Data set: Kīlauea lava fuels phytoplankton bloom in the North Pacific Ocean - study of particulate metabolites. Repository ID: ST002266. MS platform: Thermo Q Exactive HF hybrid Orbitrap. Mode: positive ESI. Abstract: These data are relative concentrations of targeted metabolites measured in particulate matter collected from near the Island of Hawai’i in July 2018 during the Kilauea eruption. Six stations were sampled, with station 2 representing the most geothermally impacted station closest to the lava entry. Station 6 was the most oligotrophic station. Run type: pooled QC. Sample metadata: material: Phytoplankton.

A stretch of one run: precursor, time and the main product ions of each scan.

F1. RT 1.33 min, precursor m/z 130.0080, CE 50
mz,intensity
97.0081,999
120.0239,203
55.9352,164
78.9976,155
88.9532,94
84.0450,33
88.9085,31
88.9689,25
60.9872,25
125.0028,23
87.9451,21

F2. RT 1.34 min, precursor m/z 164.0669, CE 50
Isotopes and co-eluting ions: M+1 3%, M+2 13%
mz,intensity
100.0248,999
118.0352,500
82.0144,167
105.0339,73
139.9957,61
118.9675,53
121.9853,53
84.9603,52
145.0648,48
55.9352,37
117.0701,34
116.9664,33
139.9866,33
90.9481,32
107.0860,28
164.0704,25
135.0808,24
107.0495,23
62.9486,22
95.0497,22
133.0284,22
149.0083,20
138.0006,20

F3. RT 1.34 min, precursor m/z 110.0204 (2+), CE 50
mz,intensity
105.0036,999
100.0248,653
86.9933,519
118.0352,274
68.9828,244
123.0140,202
82.0144,153
87.0045,114
128.0194,113
67.0549,66
81.0705,51
113.9641,30
146.0300,23

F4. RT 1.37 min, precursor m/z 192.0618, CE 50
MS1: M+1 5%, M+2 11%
mz,intensity
128.0194,999
109.9034,981
145.9241,620
149.9403,502
113.9638,496
127.9136,489
100.0247,444
119.0495,417
80.9484,409
168.9397,377
133.0647,372
90.9036,266
118.0350,257
107.9064,223
132.9030,218
105.9634,215
56.9655,199
134.9550,177
58.0659,177
105.0036,176
70.9037,173
186.7916,171
112.8845,160
52.0615,154

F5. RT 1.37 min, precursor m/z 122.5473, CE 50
mz,intensity
100.0248,999
118.0352,448
82.0144,194
94.0656,101
80.0501,45
97.0081,23

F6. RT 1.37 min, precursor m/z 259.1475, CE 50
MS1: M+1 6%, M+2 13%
mz,intensity
84.9602,999
80.9485,350
212.9496,315
70.0658,235
82.9456,232
234.9632,178
211.9527,169
102.9707,167
51.0556,158
64.9666,146
86.0269,142

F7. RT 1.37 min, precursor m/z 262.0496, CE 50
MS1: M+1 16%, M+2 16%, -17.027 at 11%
mz,intensity
234.0280,999
216.0175,535
84.9603,304
219.9996,118
239.0333,88
86.0969,80
170.0661,58
84.0449,46
214.9037,44
257.0446,41
102.9705,37
84.0812,26
120.0813,23
152.0561,23

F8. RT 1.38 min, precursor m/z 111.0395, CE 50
mz,intensity
105.0036,999
100.0248,556
86.9933,545
68.9828,225
87.0046,173
82.0144,125
106.0043,116
88.0048,86
97.0100,75
101.0254,71
87.9941,63
69.9836,30
55.0550,27
93.0703,24
83.0496,23

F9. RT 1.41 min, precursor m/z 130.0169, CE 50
mz,intensity
97.0081,999
120.0238,200
78.9977,155
55.9351,136
88.9531,102
88.9084,39
125.0027,24
60.9872,21
84.0450,21
105.9555,20

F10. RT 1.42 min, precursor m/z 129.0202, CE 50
mz,intensity
55.9351,999
100.0248,400
105.0036,368
86.9932,182
88.9690,167
86.9562,161
118.0351,151
69.9346,123
105.9554,120
123.9657,114
123.0143,98
82.0144,95
68.9828,86
87.9452,85
83.0860,70
106.0043,68
114.9716,58
70.9586,50
87.9940,47
83.0497,42

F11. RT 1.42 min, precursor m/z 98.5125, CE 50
mz,intensity
56.9655,999
87.0046,283
96.0098,35
77.9994,21

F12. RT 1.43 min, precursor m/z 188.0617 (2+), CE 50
mz,intensity
250.0054,999
231.9948,897
55.9351,836
90.9482,429
219.1100,411
57.0706,355
105.9352,263
136.9532,260
128.9508,251
146.9613,239
113.9638,217
118.9427,202
123.9454,200
153.9556,188
118.9674,168
135.9454,165
181.9503,145
125.9611,117
163.9405,110
119.9754,105
108.9585,99
72.9377,90
71.9299,87
131.9743,82
213.9841,76
173.0837,65
73.9457,59
365.8376,56
134.5112,56
74.9532,56
95.0494,55
109.7831,52
56.9655,51
116.9518,50
339.5651,50
67.0550,49

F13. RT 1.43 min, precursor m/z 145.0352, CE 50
mz,intensity
121.9663,999
122.0194,624
62.9298,336
97.0080,98
84.9603,93
139.9956,39
116.9721,33
103.9559,24
78.9977,20

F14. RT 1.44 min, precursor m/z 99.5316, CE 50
mz,intensity
87.0046,999
88.0047,246
97.0100,208
57.0455,140
96.0098,121
56.9655,121
77.9994,75
71.0498,60
72.9378,37
90.9483,34
81.0704,32

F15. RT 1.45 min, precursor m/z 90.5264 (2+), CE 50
mz,intensity
56.9655,999
67.5106,334
79.0185,264
76.5158,253
88.0237,237
87.0046,173
113.9640,129
131.9744,69
58.5053,55
70.0132,31
96.0098,28
72.9378,24
85.5210,23

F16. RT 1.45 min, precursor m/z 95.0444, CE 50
mz,intensity
71.0298,999
80.0350,232
72.0285,130
67.0549,55
62.0245,47
81.0338,35
53.0393,26

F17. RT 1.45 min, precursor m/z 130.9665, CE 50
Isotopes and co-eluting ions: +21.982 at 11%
mz,intensity
97.0081,999
71.9300,290
125.9611,268
89.9404,233
107.9508,232
120.0238,169
78.9977,142
88.9531,93
72.9378,85
130.9665,61
90.9483,37
88.9084,33
60.9872,22

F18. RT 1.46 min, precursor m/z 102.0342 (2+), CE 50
mz,intensity
97.0080,999
56.9655,579
79.0185,567
88.0237,486
60.9584,278
74.0607,242
78.9976,227
55.0550,210
67.5105,177
120.0238,170
57.0706,121
76.5158,116
59.0499,109
60.9872,81
83.0497,66
59.0611,61
85.0289,53
60.0451,52
58.5054,51
58.0659,48
90.0012,44
97.0289,41
120.0326,41
70.0132,40
99.0062,36
74.0971,31
119.0362,29
56.0583,27
56.0502,27
60.0814,23
188.8707,23
63.9714,23
92.3883,23
61.5880,22
183.3766,22
77.3523,21

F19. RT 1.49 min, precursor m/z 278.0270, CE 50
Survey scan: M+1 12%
mz,intensity
250.0056,999
231.9949,946
56.9656,160
219.8704,160
84.9603,90
73.9920,73
213.9848,60
128.0194,56
166.0177,45
100.0247,37
219.8577,36
179.1069,35
57.0706,31
273.7520,30
268.0169,29
249.9598,27
160.0806,25
63.9841,24
153.1767,24

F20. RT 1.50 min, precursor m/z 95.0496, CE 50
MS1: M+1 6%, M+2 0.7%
mz,intensity
95.0496,999
71.0297,650
80.0350,201
72.0285,104
67.0549,47
81.0338,26
53.0393,25
62.0245,18
77.0392,18

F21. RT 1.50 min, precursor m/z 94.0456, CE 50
mz,intensity
71.0297,999
80.0350,273
62.0245,37

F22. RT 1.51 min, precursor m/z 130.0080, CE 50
mz,intensity
97.0080,999
120.0238,203
78.9976,153
55.9351,125
88.9531,100
88.9085,35
60.9872,22

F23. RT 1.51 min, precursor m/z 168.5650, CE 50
mz,intensity
84.9603,999
128.0194,476
100.0248,285
85.9636,230
140.0040,188
57.0706,185
102.9706,168
118.0354,162
105.0036,161
126.9557,137
121.9935,127
145.0096,93
146.0300,90
95.0496,83
56.9655,81
86.9645,79
140.9512,75
126.9721,68
149.9404,59
116.9663,57
85.9460,55
82.0144,55
86.9562,55
86.9933,54
67.9355,54
123.0142,53
110.0091,53
144.9658,52
163.0200,52
90.9038,48
137.0822,41
109.9032,41
109.0650,41
138.0886,40
105.9635,35
113.9642,35

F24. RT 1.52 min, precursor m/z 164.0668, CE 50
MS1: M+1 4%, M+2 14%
mz,intensity
100.0248,999
118.0351,482
82.0144,128
105.0339,67
55.9351,46
116.9664,44
121.9850,42
139.9954,39
117.0700,37
107.0495,34
145.0645,34
149.0079,32
90.9481,30
81.0703,24
80.9457,23
95.0495,23
107.0860,22
93.0702,21

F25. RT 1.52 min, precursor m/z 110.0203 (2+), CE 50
mz,intensity
105.0036,999
100.0248,636
86.9933,458
118.0351,259
68.9828,224
123.0141,214
87.0046,213
82.0144,134
128.0193,126
67.0549,91
218.0413,81
81.0704,55
113.9641,47
96.0098,33
131.9743,30
79.0548,25
77.9993,21
146.0297,20

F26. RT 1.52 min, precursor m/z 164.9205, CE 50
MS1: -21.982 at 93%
mz,intensity
100.0247,999
118.0351,526
82.0143,143
101.0253,97
164.9201,92
119.0856,58
119.0359,54
91.0546,48
118.9672,34
147.0802,31
95.0495,31
123.0805,26
137.0959,26
109.1016,25
79.0547,23
121.0652,22
90.9481,22
93.0703,22
95.0860,21

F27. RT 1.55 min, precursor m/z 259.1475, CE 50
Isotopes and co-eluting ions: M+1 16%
mz,intensity
84.9603,999
80.9484,367
212.9499,179
211.9529,164
104.9641,164
127.9991,139
90.9373,136

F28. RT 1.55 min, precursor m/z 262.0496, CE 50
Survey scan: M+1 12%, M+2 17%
mz,intensity
234.0280,999
216.0175,675
84.9603,229
239.0336,107
220.2192,97
257.0440,61
102.9705,52
70.0658,40
170.0660,36
74.9315,33
152.0558,28
120.0810,24
214.9036,23
232.9137,22

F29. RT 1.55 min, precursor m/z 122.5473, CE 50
mz,intensity
100.0248,999
118.0352,406
82.0144,173
94.0656,106
80.0502,48
97.0080,32
95.0496,21

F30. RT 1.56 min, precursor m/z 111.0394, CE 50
mz,intensity
105.0037,999
100.0248,569
86.9933,509
68.9828,216
87.0046,194
88.0048,172
106.0043,134
82.0144,109
97.0100,104
101.0254,81
87.9940,65
55.0550,33
83.0497,30
96.0097,27
69.0706,25
69.9835,25
83.0150,23
93.0704,21

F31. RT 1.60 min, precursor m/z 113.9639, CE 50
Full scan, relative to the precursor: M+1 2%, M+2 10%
mz,intensity
72.9378,999
90.9482,426
113.9640,108
108.9586,67
79.0548,40
96.0812,38
71.9409,35
69.0706,28

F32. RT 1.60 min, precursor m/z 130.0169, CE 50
mz,intensity
97.0080,999
120.0237,189
78.9976,158
55.9351,124
88.9531,94
88.9084,24
84.0449,21

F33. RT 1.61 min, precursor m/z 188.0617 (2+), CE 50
mz,intensity
250.0056,999
231.9951,888
55.9351,639
57.0706,395
218.4466,313
90.9482,293
105.9351,198
113.9640,180
128.9509,165
136.9530,145
135.9454,145
146.9612,144
123.9455,120
153.9558,118
118.9429,98
119.9755,93
181.9512,92
163.9402,88
134.5119,78
213.9847,69
118.9677,67
88.0222,62
268.0157,61
131.9744,55
72.9378,53
125.9612,50
56.9656,49
95.0497,48
108.9586,48
159.9694,43
74.9534,42
88.9690,41
56.9428,39
125.5066,39
91.9200,37
83.0863,37

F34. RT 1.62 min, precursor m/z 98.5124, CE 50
mz,intensity
56.9655,999
87.0046,304
96.0098,42
77.9994,22

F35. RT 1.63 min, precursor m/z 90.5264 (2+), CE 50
mz,intensity
56.9655,999
67.5106,319
79.0185,256
88.0237,243
76.5158,225
87.0046,182
113.9640,141
131.9743,80
58.5053,54
96.0098,36
85.5210,31
72.9378,31
70.0132,23

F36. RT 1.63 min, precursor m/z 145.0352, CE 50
mz,intensity
121.9664,999
122.0194,677
62.9298,394
97.0080,90
84.9602,82
103.9561,40
88.0763,27
116.9723,22
99.0037,20

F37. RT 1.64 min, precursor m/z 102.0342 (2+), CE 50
mz,intensity
97.0081,999
79.0185,690
56.9656,632
88.0237,523
60.9584,278
67.5106,233
78.9977,181
74.0607,180
120.0240,179
76.5158,176
55.0550,168
60.9872,83
58.0659,75
70.0132,73
59.0499,73
97.0289,67
59.0612,63
56.0502,59
57.0707,59
99.0065,55
83.0497,53
85.0290,52
60.0816,49
74.0971,41
60.0451,40
119.0361,35
71.0297,33
58.5054,33
118.9675,24
59.9616,23
98.0078,22
90.0013,22
99.3674,22
136.8161,21
128.1497,21
84.0452,21

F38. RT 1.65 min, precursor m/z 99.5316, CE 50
mz,intensity
87.0046,999
88.0048,280
97.0100,179
96.0098,139
57.0455,127
56.9656,113
77.9994,93
71.0499,50
72.9378,40
81.0704,40
90.9482,28
57.9356,21
58.0659,20

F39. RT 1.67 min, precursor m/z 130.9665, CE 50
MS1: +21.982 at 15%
mz,intensity
97.0080,999
71.9300,307
125.9612,263
107.9508,235
89.9404,224
120.0238,187
78.9977,130
72.9378,76
88.9531,67
130.9665,64
90.9483,38
88.9084,28
125.0028,25
60.9872,24

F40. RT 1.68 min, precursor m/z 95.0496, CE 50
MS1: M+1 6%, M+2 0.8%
mz,intensity
95.0496,999
71.0298,620
80.0350,144
72.0285,90
67.0549,51
81.0338,29
53.0394,23
62.0246,22
77.0392,17
